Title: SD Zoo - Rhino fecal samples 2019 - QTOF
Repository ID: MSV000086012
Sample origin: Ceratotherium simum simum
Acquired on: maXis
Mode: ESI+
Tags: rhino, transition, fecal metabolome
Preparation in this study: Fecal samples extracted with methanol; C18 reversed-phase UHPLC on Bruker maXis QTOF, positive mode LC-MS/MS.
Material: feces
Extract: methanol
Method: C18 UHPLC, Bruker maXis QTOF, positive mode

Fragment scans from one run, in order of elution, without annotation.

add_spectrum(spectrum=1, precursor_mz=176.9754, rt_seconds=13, mz=np.array([174.9851,172.9552,162.9482,161.9794,160.9315,158.9702,157.9746,156.9746,154.9426,148.9592,144.9384,143.9691,138.9637,136.9315,130.9487,125.9985,122.9516,120.9539,118.9206,117.9910,116.9917,102.9431]), rel_int=np.array([75,14,5,24,4,7,7,100,16,26,6,15,77,31,11,7,4,36,34,7,11,19]))

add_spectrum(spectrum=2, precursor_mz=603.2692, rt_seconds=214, mz=np.array([433.1717,417.1683,416.1659,415.1641,281.0903,264.0845,263.0801,246.0710,245.0694,227.0575]), rel_int=np.array([3,4,21,100,4,7,69,5,43,23]))

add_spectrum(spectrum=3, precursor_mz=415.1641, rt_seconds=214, mz=np.array([415.1626,281.0959,265.0849,264.0822,263.0806,255.1214,246.0746,245.0691,228.0619,227.0590,209.0855,209.0488,207.0574,189.0436,171.0333]), rel_int=np.array([7,4,5,17,96,5,6,100,6,69,4,24,3,4,5]))

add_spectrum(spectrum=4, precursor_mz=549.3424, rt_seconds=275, mz=np.array([549.3387,426.2683,425.2633,424.2560,401.1009,302.1901,301.1876,300.1811,299.1746,295.1065,269.1340,267.1208,197.0797,151.1087,137.0598,133.0249,123.0424,109.0630]), rel_int=np.array([38,6,23,19,4,5,29,100,55,5,5,4,5,4,5,4,9,5]))

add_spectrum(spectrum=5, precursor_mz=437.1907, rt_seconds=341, mz=np.array([437.1896,303.1189,265.1012,251.1204,251.0889,209.0775,191.0657,181.0820,125.0206,123.0388,97.0655]), rel_int=np.array([100,4,4,4,5,4,4,5,3,6,3]))

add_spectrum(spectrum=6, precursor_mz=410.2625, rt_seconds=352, mz=np.array([410.2596,392.2553,336.2272,257.2634,256.2606,239.2542,238.2505,155.0098,123.0790,84.0811]), rel_int=np.array([5,4,6,5,24,17,100,5,4,4]))

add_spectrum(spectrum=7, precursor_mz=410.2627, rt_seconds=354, mz=np.array([410.2662,392.2465,336.2242,257.2630,256.2601,239.2537,238.2501,155.0097,84.0799]), rel_int=np.array([5,4,4,3,22,13,100,7,4]))

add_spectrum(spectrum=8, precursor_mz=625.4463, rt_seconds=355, mz=np.array([623.0258,622.0222,558.0120,540.0005,477.9848,475.9887]), rel_int=np.array([25,100,5,13,5,4]))

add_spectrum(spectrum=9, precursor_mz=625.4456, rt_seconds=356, mz=np.array([623.0246,622.0226,558.0099,540.0012,477.9857,455.9843,393.9685]), rel_int=np.array([26,100,4,14,6,3,3]))

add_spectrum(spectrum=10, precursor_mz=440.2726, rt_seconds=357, mz=np.array([397.2008,384.1705,383.1778,300.2593,299.2548,297.2364,268.2610,237.1045,223.0909,211.0915,209.0781,201.1615,197.0771,155.0130,139.0741,137.0945,123.0792,123.0406,121.0613,99.0446,95.0837,93.0687]), rel_int=np.array([6,7,36,19,100,16,11,15,8,9,8,6,13,6,11,7,7,19,6,6,13,6]))

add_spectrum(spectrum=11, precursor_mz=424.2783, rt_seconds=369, mz=np.array([424.2768,406.2684,350.2376,270.2773,253.2685,252.2660,155.0077]), rel_int=np.array([6,5,5,23,21,100,7]))

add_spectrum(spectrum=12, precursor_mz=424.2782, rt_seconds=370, mz=np.array([424.2788,406.2719,271.2797,270.2761,253.2693,252.2665,179.0680,155.0092,123.0394,98.9827]), rel_int=np.array([3,5,4,26,24,100,3,4,3,4]))

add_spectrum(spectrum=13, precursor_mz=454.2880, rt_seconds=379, mz=np.array([397.1992,323.1435,314.2717,313.2702,283.2778,282.2786,239.2356,223.0934,211.0907,209.0776,197.0751,173.0157,165.0476,157.0159,137.0933,137.0560,123.1155,123.0383,121.0609,109.0635,98.9820]), rel_int=np.array([8,3,22,100,3,15,4,4,3,7,3,3,4,3,4,3,5,8,3,3,5]))

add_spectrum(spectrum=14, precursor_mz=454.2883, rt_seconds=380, mz=np.array([397.1975,314.2747,313.2709,283.2807,282.2769,267.1199,257.2490,216.0595,209.0739,181.0850,173.0207,155.0077,137.0561,123.0400,121.0989,98.9863,95.0848,85.1003]), rel_int=np.array([5,25,100,6,17,3,3,4,4,5,3,5,4,10,4,6,5,4]))

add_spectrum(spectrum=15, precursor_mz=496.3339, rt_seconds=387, mz=np.array([496.3375,478.3229,419.2044,351.1746,314.2728,313.2671,295.1476,293.1647,281.1345,223.0889,221.1086,185.0735,184.0713,181.0820,181.0227,179.0672,165.0878,147.1131,124.9992,123.0401,104.1051,86.0942]), rel_int=np.array([19,7,7,8,8,13,9,8,10,10,7,15,100,13,8,14,10,6,18,21,22,8]))

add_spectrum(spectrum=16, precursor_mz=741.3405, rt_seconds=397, mz=np.array([741.3411,739.3693,688.6520,621.3957,443.2150,439.2244,423.1992,385.1747,293.1345,265.1055,255.1158,253.0995,251.0866,237.1091,211.0906,207.0998,181.0817,179.0632,177.1089,157.0163,133.0848,123.0380]), rel_int=np.array([100,3,2,4,2,3,2,3,3,2,3,4,2,3,2,4,4,3,2,2,3,6]))

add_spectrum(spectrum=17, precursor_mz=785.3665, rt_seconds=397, mz=np.array([785.3630,783.4386,427.1881,421.2285,397.1735,385.1803,341.1597,329.1551,327.2765,295.1516,279.1227,253.1376,237.1074,223.0916,211.0886,209.0753,197.0757,195.0968,181.0833,177.0863,123.0403,121.0610]), rel_int=np.array([100,2,3,6,3,3,2,3,2,2,3,2,7,2,2,3,3,5,3,3,5,2]))

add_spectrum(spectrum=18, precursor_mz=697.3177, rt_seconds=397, mz=np.array([697.3156,695.3782,351.1824,341.1506,339.1330,337.1512,307.1525,295.1459,267.1188,265.0925,256.1187,253.1040,237.1068,235.1296,233.1125,223.0926,197.0773,195.0963,149.0979,137.0556,123.0402,111.0423]), rel_int=np.array([100,3,4,4,3,3,3,3,4,3,3,3,6,4,3,3,4,4,4,4,9,4]))

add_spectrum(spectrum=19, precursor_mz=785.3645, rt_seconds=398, mz=np.array([785.3610,783.3531,665.4188,479.2229,457.2094,425.2260,411.1971,397.1830,291.2325,280.1179,255.1235,253.1437,253.1028,237.1051,235.1007,209.0752,197.0808,195.0944,137.0575,133.0868,123.0798,123.0397]), rel_int=np.array([100,2,2,2,1,1,2,1,2,1,2,2,2,2,1,1,2,2,2,2,2,3]))

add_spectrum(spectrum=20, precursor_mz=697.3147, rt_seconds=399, mz=np.array([697.3111,695.4503,695.3231,397.1800,369.1451,337.1632,325.1565,323.1450,251.1161,247.2023,239.1213,237.1086,223.0860,221.1119,211.0912,195.0966,181.0815,179.0646,165.0499,133.0827,123.0403,89.0595]), rel_int=np.array([100,5,4,5,3,4,4,4,5,9,4,6,5,6,4,9,7,4,6,4,15,4]))

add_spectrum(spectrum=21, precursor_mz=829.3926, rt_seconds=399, mz=np.array([829.3877,827.4639,827.3950,473.2445,441.2145,409.2110,387.1790,345.1440,337.1544,291.2381,281.1307,265.1024,255.1196,247.2059,239.0868,237.1054,223.0896,197.0748,137.0553,123.0793,115.0740,97.0634]), rel_int=np.array([100,2,3,1,2,2,2,2,2,3,2,2,3,1,3,4,2,2,4,2,2,2]))

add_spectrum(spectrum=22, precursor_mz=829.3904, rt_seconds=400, mz=np.array([829.3900,728.4555,441.2075,399.1938,385.1808,321.1634,295.1499,291.2279,263.1194,253.1028,251.1145,247.2016,210.1165,210.0831,209.0738,197.0736,195.0964,163.0740,137.0560,133.0854,123.0419,121.0629]), rel_int=np.array([100,3,1,1,2,2,2,2,1,2,1,2,1,1,2,2,1,2,2,2,3,1]))

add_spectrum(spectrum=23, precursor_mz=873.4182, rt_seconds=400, mz=np.array([873.4151,871.4253,772.4794,461.2441,309.1646,291.2285,279.1131,267.1148,255.1139,247.2032,237.1058,197.0770,181.0812,177.1113,139.1085,137.0574,133.0827,123.0816,123.0421]), rel_int=np.array([100,2,2,2,2,3,2,3,3,2,5,3,3,2,2,4,2,2,3]))

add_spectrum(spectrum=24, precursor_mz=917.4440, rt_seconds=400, mz=np.array([917.4420,816.5070,785.3654,643.3979,557.3124,513.2628,499.2474,427.2146,295.1412,265.1791,265.1346,253.1497,253.1069,237.1049,211.0964,197.0775,195.0955,193.0831,181.0824,137.0559,133.0834,123.0395]), rel_int=np.array([100,3,4,2,2,2,4,3,3,2,3,2,6,2,2,4,4,3,3,4,4,6]))

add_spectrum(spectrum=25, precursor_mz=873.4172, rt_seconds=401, mz=np.array([873.4157,837.9902,772.4854,639.3707,455.2191,407.1980,327.1409,311.1450,291.2264,255.1197,247.2078,239.1215,237.1076,211.0943,181.0843,177.0854,163.1097,149.0940,137.0555,133.0848,123.0415,116.0754]), rel_int=np.array([100,2,3,1,3,1,2,2,2,1,2,1,2,2,3,1,1,1,4,2,2,1]))

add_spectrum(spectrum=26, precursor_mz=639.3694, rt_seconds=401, mz=np.array([639.3645,637.6876,637.3707,610.3504,495.2505,451.2256,381.1796,339.1739,291.2297,247.2037,237.1053,223.0911,197.0768,188.1006,181.0807,177.1113,144.0739,133.0850,123.0395,121.0641,102.0671,97.0642]), rel_int=np.array([100,5,6,4,4,4,3,3,3,7,4,4,5,3,4,6,6,8,4,3,3,3]))

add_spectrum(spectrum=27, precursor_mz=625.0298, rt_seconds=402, mz=np.array([625.0251,623.0246,622.0219,558.0093,540.0012,477.9825,475.9868]), rel_int=np.array([13,19,100,4,13,6,4]))

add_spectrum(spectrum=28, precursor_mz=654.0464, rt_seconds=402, mz=np.array([654.0401,652.3683,652.0325,625.3619,625.0267,617.8702,617.3522,495.2572,407.1979,341.1566,251.1220,247.1996,211.0953,177.1125,166.0875,144.0737,133.0847,123.0396,121.0630,102.0672,97.0615,89.0591]), rel_int=np.array([100,6,5,3,3,4,6,4,4,3,3,3,3,8,3,3,12,3,4,3,3,6]))

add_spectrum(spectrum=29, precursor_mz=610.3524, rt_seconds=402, mz=np.array([610.3503,608.6813,608.3425,608.0081,580.6652,573.3357,452.2277,451.2252,407.1978,311.1426,307.1511,291.2299,247.2011,221.1374,177.1110,165.0876,144.0745,137.0544,133.0849,123.0387,121.0625,89.0613]), rel_int=np.array([100,5,7,7,5,4,3,6,5,3,3,3,5,3,8,3,5,3,7,4,5,3]))

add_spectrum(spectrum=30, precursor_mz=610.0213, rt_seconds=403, mz=np.array([610.0182,608.3465,608.0078,581.0022,580.6696,573.8422,573.3347,507.2754,495.2541,452.2295,451.2276,407.2038,291.2314,287.1440,271.1460,247.2061,233.0685,177.1112,166.0899,133.0843,121.0644,89.0595]), rel_int=np.array([100,4,8,2,2,2,4,2,4,2,5,4,3,3,2,3,2,4,2,7,4,5]))

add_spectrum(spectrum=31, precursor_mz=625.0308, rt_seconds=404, mz=np.array([625.0294,623.0273,622.0245,558.0125,540.0035,477.9865,475.9900]), rel_int=np.array([27,20,100,5,14,5,4]))

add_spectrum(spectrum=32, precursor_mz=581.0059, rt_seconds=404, mz=np.array([581.0020,579.3332,578.9965,578.6616,551.6442,551.3157,539.2725,529.8092,495.2524,451.2263,407.2008,363.1766,291.2288,247.2030,177.1117,165.0907,147.0786,144.0751,133.0854,121.0646,89.0593,85.0999]), rel_int=np.array([100,7,7,7,4,4,3,3,2,7,6,2,2,6,6,3,2,3,14,6,7,2]))

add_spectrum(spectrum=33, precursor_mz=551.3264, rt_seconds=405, mz=np.array([551.3232,549.6509,549.3194,525.2914,524.2772,523.2726,507.2817,495.2546,451.2315,407.2075,375.1961,363.1843,277.1025,247.2056,243.1228,233.0681,177.1125,147.0819,133.0866,124.0805,121.0655,89.0606]), rel_int=np.array([100,12,14,3,3,7,3,6,6,7,3,3,3,6,3,3,8,5,10,3,7,11]))

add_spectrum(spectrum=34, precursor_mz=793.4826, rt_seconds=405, mz=np.array([793.4780,790.9749,790.4678,749.9510,749.4528,727.9370,727.4392,451.2346,291.2325,247.2063,221.1393,177.1126,166.0920,165.0934,146.0933,144.0780,133.0862,124.0819,121.0649,117.0898,102.0685,89.0608]), rel_int=np.array([100,1,1,1,2,1,1,1,2,3,1,3,2,1,1,1,4,1,2,1,1,3]))

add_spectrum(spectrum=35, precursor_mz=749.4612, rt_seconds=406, mz=np.array([749.4579,746.9484,746.4472,706.4085,705.9333,683.4103,451.2359,291.2362,248.2133,247.2088,221.1398,177.1132,175.0976,166.0928,165.0941,144.0790,133.0880,124.0823,121.0658,102.0689,89.0620,87.0457]), rel_int=np.array([100,1,1,1,1,1,1,2,1,2,1,3,1,1,1,1,6,2,1,1,3,1]))

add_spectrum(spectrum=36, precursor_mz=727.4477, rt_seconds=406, mz=np.array([727.4437,725.4436,724.9401,684.4099,683.4193,451.2358,407.2094,291.2353,247.2094,177.1154,166.0928,165.0945,155.1002,147.0835,146.0954,144.0790,133.0878,131.0709,124.0813,121.0655,102.0688,89.0616]), rel_int=np.array([100,1,1,1,1,1,1,2,2,2,1,1,1,1,1,1,4,1,1,1,1,3]))

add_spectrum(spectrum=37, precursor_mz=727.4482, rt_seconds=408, mz=np.array([727.4460,725.4371,724.9383,683.4101,661.9069,451.2356,407.2138,291.2351,247.2086,221.1416,188.1066,177.1145,166.0935,165.0928,147.0813,144.0794,133.0876,124.0827,121.0662,102.0684,89.0616]), rel_int=np.array([100,1,1,1,1,1,1,2,2,1,1,1,1,1,1,1,4,1,1,1,3]))

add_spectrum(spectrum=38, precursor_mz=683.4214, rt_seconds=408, mz=np.array([683.4183,681.4083,680.9081,680.4076,640.3674,495.2651,451.2350,407.2048,291.2359,247.2085,177.1143,166.0936,165.0937,149.0976,147.0817,146.0951,144.0786,133.0876,124.0817,121.0667,102.0698,89.0609]), rel_int=np.array([100,1,1,1,1,1,1,1,1,2,2,1,1,1,1,1,1,4,1,1,1,2]))

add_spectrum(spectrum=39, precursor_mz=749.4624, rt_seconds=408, mz=np.array([749.4585,747.4679,746.9618,746.4529,705.4316,683.9214,683.4214,495.2642,451.2396,407.2120,291.2356,247.2083,177.1155,166.0930,165.0919,149.0961,147.0836,144.0794,133.0878,124.0820,111.0737,89.0605]), rel_int=np.array([100,1,1,1,1,1,2,1,1,1,2,3,2,1,1,1,1,1,4,1,1,2]))

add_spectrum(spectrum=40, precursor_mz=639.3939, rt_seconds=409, mz=np.array([639.3909,637.3890,636.8852,636.3827,596.8423,596.3349,451.2431,291.2373,248.2138,247.2097,177.1142,165.0930,163.1130,149.0979,147.0838,133.0878,124.0837,121.0671,102.0694,89.0615]), rel_int=np.array([100,1,1,1,1,1,1,2,1,2,2,1,1,1,1,4,1,2,1,3]))

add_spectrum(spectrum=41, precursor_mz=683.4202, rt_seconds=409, mz=np.array([683.4180,681.4167,680.9146,680.3991,640.8590,640.3703,639.3970,451.2401,407.2098,363.1855,291.2352,248.2117,247.2091,177.1162,165.0936,147.0839,144.0780,133.0878,124.0827,121.0659,102.0688,89.0620]), rel_int=np.array([100,1,1,1,1,1,1,1,1,1,1,1,2,1,1,1,1,3,1,1,1,3]))

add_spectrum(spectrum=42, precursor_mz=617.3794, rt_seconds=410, mz=np.array([617.3765,615.3782,614.8654,614.3666,574.3255,558.0245,540.0152,477.9937,476.0013,455.9978,451.2342,413.9829,393.9755,351.9653,291.2362,247.2100,177.1150,133.0873,124.0816,121.0654,102.0685,89.0612]), rel_int=np.array([100,1,1,1,1,3,6,3,1,2,1,1,2,1,1,2,1,5,1,3,1,2]))

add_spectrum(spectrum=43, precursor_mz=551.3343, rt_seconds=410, mz=np.array([551.3357,549.6489,549.3458,548.8342,548.3284,495.2596,451.2319,407.2052,291.2327,247.2079,237.1115,179.0733,177.1147,165.0929,147.0829,144.0762,133.0879,124.0832,121.0675,119.0500,89.0614,73.0303]), rel_int=np.array([100,2,2,1,1,2,1,2,2,3,2,1,2,2,1,1,6,1,3,1,4,1]))

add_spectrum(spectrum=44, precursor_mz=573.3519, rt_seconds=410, mz=np.array([573.3499,571.3436,570.8480,570.3394,510.7830,451.2383,291.2327,248.2113,247.2083,237.1134,181.0858,177.1143,166.0897,165.0933,149.1003,147.0831,137.0597,133.0873,124.0833,123.0435,121.0664,89.0608]), rel_int=np.array([100,1,1,2,1,2,1,1,3,1,1,2,1,2,1,1,1,4,1,1,5,3]))

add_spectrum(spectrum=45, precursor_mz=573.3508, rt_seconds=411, mz=np.array([573.3491,571.3661,570.8429,570.3395,551.6620,551.3220,495.2584,451.2418,311.1529,247.2100,197.0812,195.1019,181.0858,177.1134,165.0934,163.1125,155.1048,137.0582,133.0870,123.0415,121.0653,89.0605]), rel_int=np.array([100,1,1,2,1,2,1,2,1,3,1,2,2,1,1,1,1,1,5,2,3,2]))

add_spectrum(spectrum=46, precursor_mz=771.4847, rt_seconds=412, mz=np.array([771.4923,407.2038,291.2343,247.2056,177.1144,166.0911,133.0887,124.0843]), rel_int=np.array([100,1,1,1,1,1,2,1]))

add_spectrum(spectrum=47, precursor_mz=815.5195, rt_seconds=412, mz=np.array([815.5196,133.0861,123.0430]), rel_int=np.array([100,1,1]))

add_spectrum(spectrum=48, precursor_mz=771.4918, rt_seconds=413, mz=np.array([771.4924,291.2387,247.2085,133.0882,89.0609]), rel_int=np.array([100,1,1,1,1]))

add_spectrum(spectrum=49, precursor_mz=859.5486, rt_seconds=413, mz=np.array([859.5483,123.0429]), rel_int=np.array([100,1]))

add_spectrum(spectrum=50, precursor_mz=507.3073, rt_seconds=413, mz=np.array([507.3083,505.3600,505.2917,504.8116,504.3016,365.1985,287.1518,251.1293,249.1109,246.1125,235.0913,209.0804,197.0778,193.0857,188.0693,171.0675,165.0948,133.0870,123.0840,121.0657,113.0621,89.0623]), rel_int=np.array([100,3,5,4,2,2,2,3,2,3,2,5,2,2,2,2,3,4,3,5,3,4]))

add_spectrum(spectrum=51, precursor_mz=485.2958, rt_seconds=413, mz=np.array([485.2936,483.3782,483.2767,482.7949,482.2910,295.1156,287.1501,253.1469,243.1270,237.1137,221.1181,211.0938,209.1184,209.0814,177.0916,147.0820,133.0877,123.0804,121.0643,109.1016,93.0727,89.0610]), rel_int=np.array([100,5,5,8,8,4,4,4,5,5,5,5,5,10,4,6,7,8,9,6,5,7]))

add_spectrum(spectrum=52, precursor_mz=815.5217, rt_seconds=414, mz=np.array([815.5209,137.0575]), rel_int=np.array([100,1]))

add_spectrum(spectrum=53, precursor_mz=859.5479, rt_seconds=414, mz=np.array([859.5479,857.5458,399.1992,311.1538,251.1336,247.2116,237.1108,181.0887,137.0601,123.0438]), rel_int=np.array([100,1,1,1,1,1,1,1,1,1]))

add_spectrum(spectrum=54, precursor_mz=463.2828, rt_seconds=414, mz=np.array([463.2853,461.2516,460.2702,277.0972,271.1556,224.0947,207.1336,181.0920,165.0898,149.1348,149.1003,139.0752,137.0957,135.1189,133.0886,123.0818,123.0407,121.0667,102.0662,79.0550]), rel_int=np.array([100,6,13,6,5,5,5,9,6,5,7,6,5,6,6,8,8,11,5,5]))

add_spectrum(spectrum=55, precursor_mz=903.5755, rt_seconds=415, mz=np.array([903.5757,901.5963,901.4685,599.2523,513.2604,467.2646,455.2364,369.1957,351.1889,351.1334,311.1559,255.1227,237.1116,211.0908,197.0828,195.1021,181.0851,163.0753,151.0737,149.0563,137.0568,123.0452]), rel_int=np.array([100,2,1,1,1,1,1,2,1,1,1,1,1,1,1,2,2,2,1,1,1,1]))

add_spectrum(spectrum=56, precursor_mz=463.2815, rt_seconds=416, mz=np.array([461.2431,460.2810,460.2548,413.3518,293.1369,277.1459,271.1383,255.1277,209.1221,205.0864,199.0988,181.0816,172.0743,165.0903,157.0233,149.0952,140.0807,137.0597,133.0895,123.0798,121.0653,97.0635]), rel_int=np.array([67,100,58,51,78,52,51,55,53,57,53,71,53,71,61,77,52,57,86,79,89,71]))

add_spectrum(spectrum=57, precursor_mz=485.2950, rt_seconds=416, mz=np.array([485.2954,483.3477,483.3047,482.4662,342.3100,341.3078,310.3168,291.2398,247.2108,237.1118,223.0953,209.0809,195.1025,181.0874,179.0678,165.0934,153.0619,135.0840,123.0437,121.0664,111.0439,89.0617]), rel_int=np.array([100,7,7,7,11,46,9,6,7,8,8,8,6,7,7,6,7,8,7,12,10,7]))

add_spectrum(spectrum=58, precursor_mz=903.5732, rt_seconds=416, mz=np.array([903.5742,489.2379,471.2212,443.2290,441.2235,307.1537,295.1551,293.1403,267.1248,255.1319,237.1156,231.0643,221.1160,207.1018,193.0844,181.0858,123.0823,123.0429,121.0646]), rel_int=np.array([100,1,1,2,1,2,2,1,2,2,2,3,1,1,1,2,1,2,1]))

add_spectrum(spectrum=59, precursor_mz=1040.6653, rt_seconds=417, mz=np.array([1040.6659,1036.6469,943.5895,942.6041,941.5900,927.5739,830.5123,829.5148,828.5115,731.4561,717.4252,716.4299,715.4285,688.4281,603.3513,602.3416,574.3474,505.2994,489.2542,461.2591,342.1831,227.1745]), rel_int=np.array([100,7,14,28,50,9,8,26,35,9,7,20,49,7,11,27,10,6,26,9,19,6]))

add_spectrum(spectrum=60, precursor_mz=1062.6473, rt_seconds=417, mz=np.array([1062.6486,1059.5503,271.1192,197.0816,137.0583]), rel_int=np.array([100,2,2,2,2]))

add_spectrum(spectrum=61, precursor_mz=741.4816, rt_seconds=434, mz=np.array([741.4860,739.4343,471.2258,439.2439,427.1961,425.2154,351.1786,341.1626,329.1508,295.1512,277.1441,255.1244,239.1246,237.1173,209.0798,207.1029,197.0816,195.1013,181.0858,137.0572,123.0811,123.0420]), rel_int=np.array([100,6,6,7,5,5,10,6,5,5,5,14,5,6,7,8,12,5,8,6,10,16]))

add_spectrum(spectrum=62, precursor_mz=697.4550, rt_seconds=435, mz=np.array([697.4561,695.4741,695.4080,695.3287,694.4971,367.1723,355.1735,353.1658,339.1406,323.1531,309.1715,295.1535,237.1103,223.0958,197.0778,193.0845,181.0845,179.0690,165.0544,137.0584,123.0448,121.0627]), rel_int=np.array([100,7,9,6,4,7,5,5,4,6,5,7,6,6,7,16,5,5,7,10,12,6]))

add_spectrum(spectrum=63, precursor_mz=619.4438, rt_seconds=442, mz=np.array([619.4452,558.0223,541.0131,540.0107,478.9992,477.9923,475.9986,457.9829,455.9891,415.9731,413.9805,395.9736,393.9744,373.9700,351.9628,349.9690,331.9573,291.9405,290.9289,289.9478,197.0806,181.0857]), rel_int=np.array([100,28,5,81,3,25,16,4,14,8,10,4,17,4,5,3,9,5,5,6,4,4]))
